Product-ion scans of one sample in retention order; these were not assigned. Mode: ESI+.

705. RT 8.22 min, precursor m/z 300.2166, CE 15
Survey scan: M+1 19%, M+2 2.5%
peak 300.2138 / 33; peak 228.1196 / 19; peak 228.0998 / 20; peak 227.1176 / 20; peak 223.1498 / 20; peak 210.9742 / 17; peak 195.0930 / 20; peak 159.0946 / 97; peak 159.0877 / 20; peak 151.0998 / 19; peak 142.0670 / 31; peak 140.0536 / 19; peak 136.9720 / 17; peak 136.8793 / 19; peak 132.0802 / 100; peak 130.0644 / 54; peak 129.9286 / 21; peak 123.1186 / 19

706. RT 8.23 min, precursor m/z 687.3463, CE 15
peak 687.3460 / 100; peak 673.9844 / 14; peak 672.8037 / 12; peak 670.5551 / 12; peak 657.7471 / 11; peak 655.9324 / 15; peak 652.3190 / 10; peak 648.1881 / 9; peak 628.3151 / 17; peak 621.1094 / 11; peak 585.3314 / 14; peak 539.2980 / 10; peak 513.1343 / 23; peak 337.1038 / 17; peak 272.1747 / 14; peak 255.1422 / 16; peak 226.1198 / 15; peak 110.0718 / 17

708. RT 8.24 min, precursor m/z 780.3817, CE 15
peak 780.3748 / 100; peak 775.0829 / 32; peak 772.0381 / 61; peak 766.6003 / 51; peak 763.9094 / 31; peak 761.0674 / 33; peak 757.5139 / 53; peak 755.0199 / 37; peak 746.5996 / 36; peak 745.6344 / 40; peak 721.8590 / 37; peak 710.3296 / 59; peak 705.6263 / 35; peak 683.9281 / 52; peak 636.5767 / 31; peak 612.4412 / 32; peak 209.1399 / 32; peak 102.0589 / 39

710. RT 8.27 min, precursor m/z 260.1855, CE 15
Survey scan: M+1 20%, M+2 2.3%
peak 250.7716 / 70; peak 224.1901 / 70; peak 217.1305 / 71; peak 213.7627 / 59; peak 203.0022 / 100; peak 202.0245 / 61; peak 201.8875 / 70; peak 200.9257 / 79; peak 178.0197 / 71; peak 177.0581 / 71; peak 171.0187 / 88; peak 169.0068 / 88; peak 152.1289 / 64; peak 129.8240 / 95; peak 126.0474 / 91; peak 111.0903 / 70; peak 106.9032 / 93; peak 103.0529 / 79

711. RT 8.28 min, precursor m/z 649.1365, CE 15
peak 645.5901 / 20; peak 644.3060 / 21; peak 642.2753 / 22; peak 638.8276 / 20; peak 634.6941 / 19; peak 631.6360 / 21; peak 617.9733 / 19; peak 606.3126 / 32; peak 598.2861 / 19; peak 587.7424 / 19; peak 550.2455 / 32; peak 549.2131 / 29; peak 514.2278 / 22; peak 473.1040 / 100; peak 420.6567 / 18; peak 410.1722 / 20; peak 297.0707 / 50; peak 129.1003 / 31

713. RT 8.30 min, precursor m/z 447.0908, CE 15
peak 369.1111 / 3; peak 273.0628 / 3; peak 272.0637 / 18; peak 271.0599 / 100; peak 215.0719 / 8; peak 153.0193 / 5; peak 149.0235 / 5

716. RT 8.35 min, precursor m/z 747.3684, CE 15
peak 747.3641 / 49; peak 742.7056 / 33; peak 742.5979 / 37; peak 734.3215 / 41; peak 718.0969 / 35; peak 707.6257 / 32; peak 706.0213 / 44; peak 680.8724 / 40; peak 669.6291 / 34; peak 668.3024 / 32; peak 668.0042 / 34; peak 619.7600 / 32; peak 581.2944 / 33; peak 560.9894 / 33; peak 537.1979 / 41; peak 480.1914 / 40; peak 148.9420 / 34; peak 110.0716 / 100

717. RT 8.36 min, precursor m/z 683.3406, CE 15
peak 683.3508 / 15; peak 677.2832 / 17; peak 643.6262 / 15; peak 641.7462 / 14; peak 597.7718 / 12; peak 348.1024 / 13; peak 316.1259 / 12; peak 315.1273 / 38; peak 315.1197 / 44; peak 298.1166 / 13; peak 297.1113 / 86; peak 279.1019 / 28; peak 261.0869 / 12; peak 193.0865 / 67; peak 175.0746 / 33; peak 147.0794 / 15; peak 133.0649 / 100; peak 123.0453 / 93

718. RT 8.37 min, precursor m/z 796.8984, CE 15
peak 796.9009 / 100; peak 793.2303 / 28; peak 787.7004 / 25; peak 781.2158 / 21; peak 780.0059 / 22; peak 775.0580 / 25; peak 752.5383 / 24; peak 743.7581 / 21; peak 737.3487 / 20; peak 732.1530 / 21; peak 714.3474 / 20; peak 698.9123 / 23; peak 673.3594 / 32; peak 647.2890 / 28; peak 539.9501 / 21; peak 433.2125 / 30; peak 382.1623 / 20; peak 378.1403 / 21

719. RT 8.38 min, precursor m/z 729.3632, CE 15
peak 727.6300 / 82; peak 724.3343 / 50; peak 706.8397 / 49; peak 697.8513 / 83; peak 688.8474 / 53; peak 683.3141 / 100; peak 680.9543 / 53; peak 671.6011 / 52; peak 664.5424 / 48; peak 658.8297 / 54; peak 658.6995 / 91; peak 656.2820 / 51; peak 652.6397 / 56; peak 643.3325 / 63; peak 600.6396 / 48; peak 339.2739 / 48; peak 169.0978 / 54; peak 115.0868 / 50

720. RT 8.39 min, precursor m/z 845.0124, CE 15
peak 837.5914 / 52; peak 831.7382 / 53; peak 830.7141 / 49; peak 830.4205 / 45; peak 829.5203 / 47; peak 816.5493 / 80; peak 807.3193 / 65; peak 805.4208 / 60; peak 772.6454 / 59; peak 732.8454 / 46; peak 686.1746 / 45; peak 663.7777 / 49; peak 606.2377 / 60; peak 508.7475 / 65; peak 508.2437 / 49; peak 458.9023 / 50; peak 136.0760 / 100; peak 129.1019 / 54

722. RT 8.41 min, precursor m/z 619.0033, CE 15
peak 619.0037 / 100; peak 614.3768 / 9; peak 611.7864 / 11; peak 607.3364 / 8; peak 581.6566 / 13; peak 578.2991 / 8; peak 569.6471 / 8; peak 546.2847 / 9; peak 532.3108 / 10; peak 526.3184 / 11; peak 515.2311 / 20; peak 464.9094 / 9; peak 458.1393 / 8; peak 443.2687 / 8; peak 326.1358 / 10; peak 287.1391 / 9; peak 221.0872 / 10; peak 102.0524 / 10

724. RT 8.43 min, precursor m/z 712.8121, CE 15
peak 712.8014 / 100; peak 692.0746 / 35; peak 669.6261 / 50; peak 668.3456 / 33; peak 656.9707 / 33; peak 652.3263 / 37; peak 651.9937 / 81; peak 651.6663 / 39; peak 651.6565 / 83; peak 647.2862 / 35; peak 467.7682 / 34; peak 467.5057 / 40; peak 344.0892 / 37; peak 245.0934 / 32; peak 227.0973 / 40; peak 226.1202 / 36; peak 153.1043 / 33; peak 129.1045 / 61

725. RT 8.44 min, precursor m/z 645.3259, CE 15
peak 645.3220 / 40; peak 641.9827 / 38; peak 631.3137 / 33; peak 625.3204 / 39; peak 623.9279 / 34; peak 623.7934 / 31; peak 613.2715 / 37; peak 585.2232 / 44; peak 582.9133 / 49; peak 582.2940 / 36; peak 568.8159 / 32; peak 547.6741 / 42; peak 510.2154 / 42; peak 423.2047 / 31; peak 264.1551 / 55; peak 130.0515 / 35; peak 129.1027 / 100; peak 112.0901 / 46

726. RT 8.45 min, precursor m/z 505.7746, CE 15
peak 464.1640 / 64; peak 449.2340 / 85; peak 435.2656 / 58; peak 345.0426 / 61; peak 332.1022 / 62; peak 308.0891 / 58; peak 256.1009 / 63; peak 236.0581 / 56; peak 225.0052 / 47; peak 223.0698 / 47; peak 184.0716 / 51; peak 170.0612 / 53; peak 153.1032 / 83; peak 148.0865 / 63; peak 140.1226 / 61; peak 129.1043 / 100; peak 110.0704 / 75; peak 108.0812 / 54

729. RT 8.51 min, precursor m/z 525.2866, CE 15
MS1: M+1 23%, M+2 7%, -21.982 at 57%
peak 525.2866 / 100

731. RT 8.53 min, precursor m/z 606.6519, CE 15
peak 587.2621 / 68; peak 573.9147 / 73; peak 573.2399 / 72; peak 569.2999 / 76; peak 558.2344 / 63; peak 552.2435 / 69; peak 551.3019 / 94; peak 543.7516 / 93; peak 534.8376 / 63; peak 533.2549 / 100; peak 511.2588 / 63; peak 491.1794 / 85; peak 402.6644 / 74; peak 391.0137 / 86; peak 299.1352 / 76; peak 201.1224 / 62; peak 154.0836 / 72; peak 136.0775 / 64

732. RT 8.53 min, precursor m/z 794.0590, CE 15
peak 788.7111 / 67; peak 788.3448 / 63; peak 781.6088 / 71; peak 778.8201 / 76; peak 773.8757 / 74; peak 768.8892 / 80; peak 758.3577 / 84; peak 745.6711 / 60; peak 734.7455 / 75; peak 733.3380 / 66; peak 732.7239 / 100; peak 718.9088 / 61; peak 714.3032 / 70; peak 706.7067 / 62; peak 598.3007 / 72; peak 532.2072 / 71; peak 514.1374 / 61; peak 461.3946 / 82

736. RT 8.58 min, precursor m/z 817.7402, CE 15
peak 815.3682 / 35; peak 815.2086 / 58; peak 814.3026 / 34; peak 812.3981 / 36; peak 811.5504 / 50; peak 811.3219 / 36; peak 793.3375 / 33; peak 783.5236 / 35; peak 780.0536 / 61; peak 757.3705 / 50; peak 757.0536 / 100; peak 756.7204 / 51; peak 756.7031 / 80; peak 756.3773 / 58; peak 728.3585 / 33; peak 612.0469 / 40; peak 298.1372 / 34; peak 101.0717 / 34

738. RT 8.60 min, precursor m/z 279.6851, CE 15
peak 221.1304 / 3; peak 206.1537 / 7; peak 202.0557 / 3; peak 202.0503 / 11; peak 201.0475 / 100; peak 198.9330 / 4; peak 183.0334 / 6; peak 173.0536 / 8; peak 173.0481 / 11; peak 171.0382 / 13; peak 167.0605 / 4; peak 153.0683 / 5; peak 145.0195 / 3; peak 133.0198 / 6; peak 129.0692 / 7; peak 124.0754 / 4; peak 120.0817 / 3; peak 105.0706 / 3

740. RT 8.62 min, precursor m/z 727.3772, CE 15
peak 727.3742 / 46; peak 715.5266 / 62; peak 705.3878 / 37; peak 705.3558 / 41; peak 700.5157 / 31; peak 680.6432 / 32; peak 675.3515 / 36; peak 657.8423 / 28; peak 656.0261 / 71; peak 655.6819 / 100; peak 655.3472 / 29; peak 563.3161 / 25; peak 520.1852 / 32; peak 470.7474 / 26; peak 381.1164 / 25; peak 222.1229 / 26; peak 129.1043 / 33; peak 129.0991 / 27

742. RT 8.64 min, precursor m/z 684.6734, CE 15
peak 684.6702 / 100; peak 675.5389 / 24; peak 647.0159 / 35; peak 646.6852 / 76; peak 646.6689 / 40; peak 646.3502 / 62; peak 646.0094 / 88; peak 625.9615 / 23; peak 589.9840 / 24; peak 511.3269 / 26; peak 471.2336 / 23; peak 440.1751 / 27; peak 223.9764 / 23; peak 208.1051 / 26; peak 167.1186 / 23; peak 129.1038 / 26; peak 104.0542 / 25; peak 102.0545 / 24

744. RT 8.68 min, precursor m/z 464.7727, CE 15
peak 462.2588 / 46; peak 457.2637 / 48; peak 431.1713 / 63; peak 392.4233 / 53; peak 373.9756 / 44; peak 342.1521 / 51; peak 272.1596 / 47; peak 253.1100 / 59; peak 252.0773 / 83; peak 252.0679 / 59; peak 237.1369 / 51; peak 169.0077 / 51; peak 162.1083 / 100; peak 139.1128 / 55; peak 129.1022 / 62; peak 120.0822 / 71; peak 110.0938 / 47; peak 110.0731 / 54

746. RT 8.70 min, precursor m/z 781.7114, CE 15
peak 781.7207 / 41; peak 781.7079 / 100; peak 776.7090 / 15; peak 776.3560 / 10; peak 776.0366 / 14; peak 775.9625 / 18; peak 775.6963 / 17; peak 775.5769 / 10; peak 767.8851 / 10; peak 743.3626 / 10; peak 600.9381 / 12; peak 591.8150 / 10; peak 529.2512 / 12; peak 455.2094 / 33; peak 277.1254 / 12; peak 262.1401 / 11; peak 186.0323 / 17; peak 126.0554 / 9

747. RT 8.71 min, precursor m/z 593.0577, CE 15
peak 579.9199 / 52; peak 571.2819 / 72; peak 508.2799 / 47; peak 506.4438 / 74; peak 445.2372 / 48; peak 414.1839 / 55; peak 390.1252 / 48; peak 376.9978 / 65; peak 338.1867 / 50; peak 335.2416 / 49; peak 319.3431 / 48; peak 299.1386 / 50; peak 295.0246 / 47; peak 260.8055 / 53; peak 243.1165 / 74; peak 157.0970 / 73; peak 129.1034 / 57; peak 110.0707 / 100

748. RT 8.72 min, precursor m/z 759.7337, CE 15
peak 757.3870 / 58; peak 753.8968 / 55; peak 745.0388 / 76; peak 744.4393 / 58; peak 736.3460 / 100; peak 720.9838 / 82; peak 717.9069 / 79; peak 708.8896 / 71; peak 643.1179 / 57; peak 620.9178 / 57; peak 590.3218 / 95; peak 455.2222 / 56; peak 385.2395 / 67; peak 307.1875 / 63; peak 266.1468 / 74; peak 185.0931 / 99; peak 173.0918 / 94; peak 169.0977 / 58

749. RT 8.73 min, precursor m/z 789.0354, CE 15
peak 789.0397 / 100; peak 784.9795 / 15; peak 780.3672 / 23; peak 780.0379 / 18; peak 779.7102 / 60; peak 779.6906 / 20; peak 779.3765 / 43; peak 779.3588 / 54; peak 779.0352 / 45; peak 776.6992 / 14; peak 772.5005 / 15; peak 757.3638 / 15; peak 757.3515 / 15; peak 752.1219 / 14; peak 718.2750 / 15; peak 701.3715 / 14; peak 612.7829 / 14; peak 110.0708 / 24

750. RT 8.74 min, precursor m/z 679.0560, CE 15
peak 676.4947 / 81; peak 674.5286 / 71; peak 664.9600 / 64; peak 661.6429 / 88; peak 648.2960 / 78; peak 642.9109 / 100; peak 638.2892 / 62; peak 619.5602 / 78; peak 604.8375 / 71; peak 583.8591 / 61; peak 549.2697 / 68; peak 513.9883 / 64; peak 460.2198 / 85; peak 443.2030 / 63; peak 390.1909 / 65; peak 136.0757 / 93; peak 129.1034 / 82; peak 120.0815 / 78

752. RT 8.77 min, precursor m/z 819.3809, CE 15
peak 819.3819 / 100; peak 813.8625 / 5; peak 813.7371 / 6; peak 809.7019 / 6; peak 808.0018 / 6; peak 805.7061 / 4; peak 805.0438 / 19; peak 804.7297 / 6; peak 797.7178 / 5; peak 797.3679 / 5; peak 795.0239 / 10; peak 785.3854 / 7; peak 779.3604 / 6; peak 775.3738 / 4; peak 762.3661 / 5; peak 648.6068 / 5; peak 611.2549 / 5; peak 472.2027 / 5

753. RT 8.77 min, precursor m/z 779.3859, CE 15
peak 779.3883 / 100; peak 764.3646 / 4; peak 763.3676 / 16; peak 762.3633 / 31; peak 713.1751 / 4; peak 691.3811 / 10; peak 690.3749 / 18; peak 666.3438 / 4; peak 665.3683 / 3; peak 665.3544 / 3; peak 665.3400 / 5; peak 648.3342 / 3; peak 647.3333 / 8; peak 620.3433 / 8; peak 619.3396 / 30; peak 490.2993 / 9; peak 377.2196 / 4; peak 120.0320 / 3

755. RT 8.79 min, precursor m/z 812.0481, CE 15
peak 812.0599 / 100; peak 812.0452 / 83; peak 807.3858 / 80; peak 807.0582 / 34; peak 806.7167 / 45; peak 806.3750 / 36; peak 804.3566 / 28; peak 804.1492 / 31; peak 787.3744 / 43; peak 779.6860 / 38; peak 774.0422 / 59; peak 734.8286 / 27; peak 650.1908 / 27; peak 632.2861 / 29; peak 535.2466 / 27; peak 292.1465 / 24; peak 241.0821 / 24; peak 110.0701 / 34

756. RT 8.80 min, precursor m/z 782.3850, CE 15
peak 782.3813 / 100; peak 767.0515 / 14; peak 764.9532 / 22; peak 764.3607 / 22; peak 759.9123 / 16; peak 758.3433 / 17; peak 751.8164 / 15; peak 746.3664 / 17; peak 741.2929 / 16; peak 739.3425 / 13; peak 730.9573 / 15; peak 715.3174 / 14; peak 692.2771 / 17; peak 654.8873 / 16; peak 632.5382 / 16; peak 618.1016 / 21; peak 615.5883 / 15; peak 612.2358 / 16

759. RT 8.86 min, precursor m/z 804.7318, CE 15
peak 804.7203 / 100; peak 802.3711 / 19; peak 800.7532 / 21; peak 799.0630 / 24; peak 795.3575 / 25; peak 777.3510 / 19; peak 775.6000 / 26; peak 770.3714 / 22; peak 755.3798 / 18; peak 746.3787 / 21; peak 721.9536 / 25; peak 718.3473 / 30; peak 708.3344 / 19; peak 696.5408 / 18; peak 679.9196 / 18; peak 637.3204 / 25; peak 240.1305 / 18; peak 129.1034 / 25

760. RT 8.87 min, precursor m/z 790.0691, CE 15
peak 790.0701 / 100; peak 787.3442 / 60; peak 786.9833 / 35; peak 786.1509 / 32; peak 784.4089 / 36; peak 784.0241 / 48; peak 779.0729 / 44; peak 776.6547 / 32; peak 775.1895 / 41; peak 769.5699 / 49; peak 755.3649 / 42; peak 754.6471 / 39; peak 726.6603 / 32; peak 708.7690 / 49; peak 607.6268 / 39; peak 603.2966 / 35; peak 590.1693 / 37; peak 404.2982 / 34

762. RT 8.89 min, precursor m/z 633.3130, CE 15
peak 627.3054 / 61; peak 624.3111 / 66; peak 595.7672 / 78; peak 590.7806 / 100; peak 582.2758 / 68; peak 574.8091 / 55; peak 573.2948 / 59; peak 569.3107 / 60; peak 565.7548 / 55; peak 557.5749 / 81; peak 549.6851 / 72; peak 521.9038 / 66; peak 468.6670 / 90; peak 267.1516 / 58; peak 265.1295 / 59; peak 167.0822 / 56; peak 155.0820 / 94; peak 120.0830 / 57

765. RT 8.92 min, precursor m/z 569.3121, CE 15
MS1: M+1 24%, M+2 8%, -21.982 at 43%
peak 569.3124 / 100

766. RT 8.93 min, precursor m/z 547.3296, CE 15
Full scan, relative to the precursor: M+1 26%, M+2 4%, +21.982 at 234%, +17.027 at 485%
peak 539.2566 / 59; peak 525.2113 / 67; peak 512.6002 / 64; peak 511.2301 / 46; peak 489.2335 / 51; peak 483.1226 / 39; peak 468.2142 / 47; peak 463.7094 / 39; peak 416.2093 / 49; peak 404.7170 / 56; peak 392.1996 / 46; peak 391.7314 / 38; peak 327.2004 / 56; peak 177.1169 / 39; peak 171.1159 / 43; peak 153.0559 / 55; peak 133.0848 / 100; peak 120.0797 / 36

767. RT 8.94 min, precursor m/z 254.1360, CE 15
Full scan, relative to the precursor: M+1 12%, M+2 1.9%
peak 254.1361 / 20; peak 226.0870 / 15; peak 197.0091 / 42; peak 196.9384 / 43; peak 175.0992 / 17; peak 174.0909 / 100; peak 172.9877 / 17; peak 170.0883 / 14; peak 163.9153 / 23; peak 159.1157 / 15; peak 157.1035 / 16; peak 140.9200 / 20; peak 140.9156 / 23; peak 140.0729 / 14; peak 140.0686 / 15; peak 128.0637 / 13; peak 120.0803 / 14; peak 115.0582 / 14

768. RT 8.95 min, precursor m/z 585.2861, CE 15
peak 585.2850 / 100; peak 581.0252 / 6; peak 574.9179 / 5; peak 570.2009 / 9; peak 569.7177 / 5; peak 568.2182 / 6; peak 532.1695 / 6; peak 522.2994 / 5; peak 521.2729 / 5; peak 514.1623 / 6; peak 428.2374 / 6; peak 406.6854 / 5; peak 344.0283 / 5; peak 205.0716 / 7; peak 196.0729 / 6; peak 157.0944 / 8; peak 129.1017 / 7; peak 120.0821 / 8

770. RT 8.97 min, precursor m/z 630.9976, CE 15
peak 625.9884 / 21; peak 625.6741 / 24; peak 622.7550 / 20; peak 619.3296 / 31; peak 564.7980 / 26; peak 519.7074 / 41; peak 516.2718 / 28; peak 515.7835 / 24; peak 515.7675 / 41; peak 490.7682 / 21; peak 487.2087 / 26; peak 368.1355 / 23; peak 332.6823 / 24; peak 330.0720 / 100; peak 270.1408 / 26; peak 173.0910 / 37; peak 155.0811 / 25; peak 120.0800 / 24

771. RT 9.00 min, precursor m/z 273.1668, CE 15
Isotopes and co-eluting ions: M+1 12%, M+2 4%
peak 273.1671 / 100; peak 256.8228 / 6; peak 247.1234 / 7; peak 230.8838 / 7; peak 215.0865 / 7; peak 200.0829 / 14; peak 185.1053 / 7; peak 169.0110 / 7; peak 159.0911 / 19; peak 154.9854 / 8; peak 147.0836 / 6; peak 146.0635 / 8; peak 136.9688 / 9; peak 130.0646 / 15; peak 128.0671 / 9; peak 120.9792 / 6; peak 115.0594 / 8; peak 115.0538 / 8

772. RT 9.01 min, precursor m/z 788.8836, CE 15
peak 788.8810 / 100; peak 769.3205 / 13; peak 757.0623 / 14; peak 747.8210 / 10; peak 742.1241 / 10; peak 732.8651 / 10; peak 717.3616 / 12; peak 706.6573 / 12; peak 686.2487 / 12; peak 652.2300 / 12; peak 559.1846 / 12; peak 536.2743 / 10; peak 533.2956 / 13; peak 498.2090 / 11; peak 429.2381 / 10; peak 240.1351 / 15; peak 129.1006 / 37; peak 107.0511 / 10

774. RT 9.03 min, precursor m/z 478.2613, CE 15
peak 353.2477 / 100; peak 345.6622 / 44; peak 335.2368 / 73; peak 317.2275 / 49; peak 307.2413 / 47; peak 301.1414 / 39; peak 301.0649 / 86; peak 291.2046 / 37; peak 286.0498 / 49; peak 250.0455 / 47; peak 209.1310 / 37; peak 208.0601 / 63; peak 199.1480 / 46; peak 157.1001 / 48; peak 136.0610 / 57; peak 120.0816 / 47; peak 110.0737 / 40; peak 107.0864 / 53

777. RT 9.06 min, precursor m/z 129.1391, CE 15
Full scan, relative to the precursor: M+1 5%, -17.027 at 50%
peak 127.0563 / 29; peak 116.0337 / 34; peak 103.0558 / 100

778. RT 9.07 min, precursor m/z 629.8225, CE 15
peak 629.8171 / 100; peak 617.5855 / 34; peak 555.2411 / 34; peak 516.2814 / 56; peak 515.7807 / 60; peak 453.1832 / 33; peak 406.6916 / 39; peak 330.0761 / 41; peak 330.0674 / 41; peak 326.1526 / 38; peak 323.1962 / 41; peak 202.0847 / 40; peak 195.1155 / 46; peak 181.0977 / 41; peak 136.0754 / 62; peak 129.1023 / 42; peak 127.0853 / 45; peak 104.0532 / 90

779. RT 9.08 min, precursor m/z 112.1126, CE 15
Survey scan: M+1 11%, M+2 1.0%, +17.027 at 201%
peak 112.1122 / 100

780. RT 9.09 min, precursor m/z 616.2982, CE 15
peak 616.3010 / 60; peak 616.2892 / 45; peak 613.6575 / 45; peak 612.0363 / 40; peak 605.3161 / 42; peak 604.3085 / 38; peak 587.0745 / 47; peak 569.9896 / 34; peak 569.2798 / 39; peak 559.0452 / 35; peak 534.1932 / 47; peak 443.1261 / 56; peak 229.1569 / 35; peak 199.1090 / 35; peak 177.0543 / 40; peak 169.1044 / 57; peak 136.0747 / 100; peak 103.0724 / 36

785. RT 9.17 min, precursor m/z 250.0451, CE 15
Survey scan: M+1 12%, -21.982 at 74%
peak 237.1557 / 11; peak 196.1060 / 8; peak 194.9649 / 11; peak 192.9784 / 13; peak 190.9332 / 15; peak 190.2195 / 9; peak 173.9368 / 9; peak 167.9201 / 10; peak 167.9150 / 23; peak 165.0727 / 10; peak 163.1207 / 11; peak 159.9990 / 12; peak 150.9115 / 16; peak 149.9077 / 100; peak 134.9008 / 19; peak 132.9045 / 72; peak 132.8959 / 20; peak 105.0337 / 10

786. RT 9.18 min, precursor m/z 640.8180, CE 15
peak 640.8096 / 100; peak 637.2654 / 44; peak 634.2970 / 39; peak 632.6285 / 62; peak 619.7293 / 73; peak 597.2845 / 39; peak 578.2953 / 39; peak 571.3297 / 44; peak 560.2902 / 47; peak 479.0896 / 42; peak 430.1750 / 48; peak 302.1310 / 45; peak 283.1421 / 39; peak 275.0907 / 41; peak 129.1010 / 44; peak 121.0633 / 52; peak 120.0823 / 53; peak 112.1125 / 45

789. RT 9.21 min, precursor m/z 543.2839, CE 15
peak 543.2900 / 100; peak 540.6914 / 24; peak 534.2816 / 29; peak 528.2572 / 26; peak 507.3763 / 52; peak 475.1863 / 26; peak 459.2455 / 25; peak 425.2425 / 33; peak 360.0941 / 24; peak 322.1514 / 27; peak 288.1463 / 30; peak 237.1663 / 27; peak 217.0823 / 27; peak 153.0545 / 32; peak 130.0515 / 52; peak 129.1041 / 53; peak 122.0711 / 25; peak 110.0710 / 26

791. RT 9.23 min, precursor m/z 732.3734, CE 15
peak 732.3751 / 100; peak 723.3329 / 64; peak 708.3358 / 87; peak 681.2539 / 51; peak 661.9238 / 59; peak 661.0284 / 47; peak 660.3521 / 55; peak 659.3168 / 60; peak 636.6464 / 62; peak 629.6799 / 55; peak 621.2351 / 58; peak 510.6013 / 48; peak 481.2653 / 51; peak 360.1389 / 51; peak 157.0978 / 46; peak 129.1369 / 45; peak 126.0565 / 47; peak 112.1131 / 46

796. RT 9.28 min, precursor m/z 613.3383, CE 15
peak 613.3379 / 100; peak 129.1031 / 1

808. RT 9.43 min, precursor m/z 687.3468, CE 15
peak 687.3482 / 100; peak 674.0092 / 4; peak 670.2044 / 3; peak 665.8491 / 3; peak 659.3806 / 6; peak 649.8123 / 3; peak 645.9932 / 3; peak 613.0865 / 3; peak 385.2606 / 4; peak 372.2090 / 4; peak 272.1689 / 3; peak 255.1427 / 8; peak 170.0568 / 3; peak 140.0845 / 5; peak 140.0790 / 3; peak 129.1030 / 3; peak 120.0802 / 3; peak 104.0541 / 8

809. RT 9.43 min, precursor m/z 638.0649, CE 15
peak 627.4995 / 44; peak 625.2458 / 42; peak 617.3356 / 30; peak 595.3320 / 34; peak 595.3198 / 59; peak 594.8181 / 83; peak 594.8047 / 100; peak 594.3178 / 45; peak 594.3104 / 86; peak 512.2404 / 30; peak 409.1743 / 36; peak 385.1178 / 32; peak 186.0317 / 75; peak 185.0907 / 35; peak 136.0730 / 31; peak 126.0547 / 34; peak 110.0733 / 30; peak 101.0169 / 32

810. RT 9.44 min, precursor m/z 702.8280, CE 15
peak 677.3734 / 49; peak 672.3260 / 49; peak 659.3554 / 50; peak 658.8359 / 78; peak 658.3472 / 56; peak 658.3359 / 72; peak 645.1488 / 82; peak 612.3021 / 76; peak 472.2405 / 51; peak 303.0984 / 70; peak 278.1434 / 46; peak 254.1586 / 53; peak 215.1363 / 57; peak 136.0629 / 56; peak 130.0511 / 48; peak 127.0887 / 49; peak 110.0727 / 51; peak 102.0558 / 100

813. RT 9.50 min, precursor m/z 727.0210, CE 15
peak 711.2786 / 73; peak 700.8568 / 46; peak 690.2867 / 56; peak 677.6400 / 44; peak 659.7992 / 52; peak 617.9550 / 49; peak 607.2355 / 76; peak 558.2050 / 46; peak 543.1951 / 50; peak 472.1673 / 79; peak 429.8896 / 62; peak 399.2408 / 44; peak 391.8791 / 43; peak 305.1580 / 59; peak 201.1257 / 65; peak 155.0838 / 93; peak 129.1032 / 100; peak 120.0823 / 70

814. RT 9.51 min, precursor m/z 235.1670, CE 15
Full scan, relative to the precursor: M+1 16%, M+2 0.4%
peak 216.1385 / 69; peak 188.1062 / 43; peak 176.9334 / 60; peak 175.9229 / 44; peak 162.0939 / 54; peak 161.0952 / 51; peak 151.0550 / 57; peak 149.9074 / 87; peak 148.0740 / 73; peak 137.0949 / 40; peak 134.0586 / 49; peak 133.0553 / 58; peak 123.0613 / 43; peak 122.0601 / 100; peak 120.0536 / 55; peak 119.0839 / 93; peak 106.0641 / 40; peak 105.0724 / 63

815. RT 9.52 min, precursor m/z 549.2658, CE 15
peak 549.2644 / 100; peak 518.0648 / 38; peak 510.2543 / 41; peak 427.2482 / 37; peak 425.2265 / 38; peak 373.2337 / 43; peak 372.7206 / 42; peak 371.1589 / 35; peak 360.3929 / 75; peak 271.8382 / 38; peak 239.1221 / 38; peak 191.0767 / 38; peak 181.0888 / 43; peak 175.0769 / 79; peak 173.1287 / 41; peak 148.0058 / 43; peak 129.1046 / 39; peak 110.0736 / 41

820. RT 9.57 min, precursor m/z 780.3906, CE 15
peak 780.3896 / 100; peak 776.3755 / 13; peak 773.5385 / 22; peak 770.0956 / 13; peak 763.3841 / 16; peak 763.3550 / 13; peak 762.3657 / 37; peak 762.3491 / 23; peak 751.3781 / 12; peak 690.3866 / 14; peak 690.3725 / 11; peak 680.1531 / 13; peak 666.3464 / 16; peak 665.3534 / 12; peak 647.3372 / 12; peak 642.3242 / 14; peak 620.3492 / 20; peak 619.3450 / 26

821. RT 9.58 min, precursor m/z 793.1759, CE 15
peak 786.5109 / 41; peak 778.3134 / 43; peak 772.9092 / 43; peak 772.8587 / 65; peak 751.6367 / 61; peak 659.6639 / 59; peak 634.2780 / 41; peak 568.2493 / 43; peak 475.2864 / 43; peak 395.2350 / 46; peak 345.1826 / 67; peak 255.1155 / 42; peak 245.0738 / 75; peak 227.0652 / 66; peak 141.1016 / 49; peak 130.0495 / 49; peak 129.1030 / 100; peak 110.0705 / 56

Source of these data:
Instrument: Waters SYNAPT G2-S
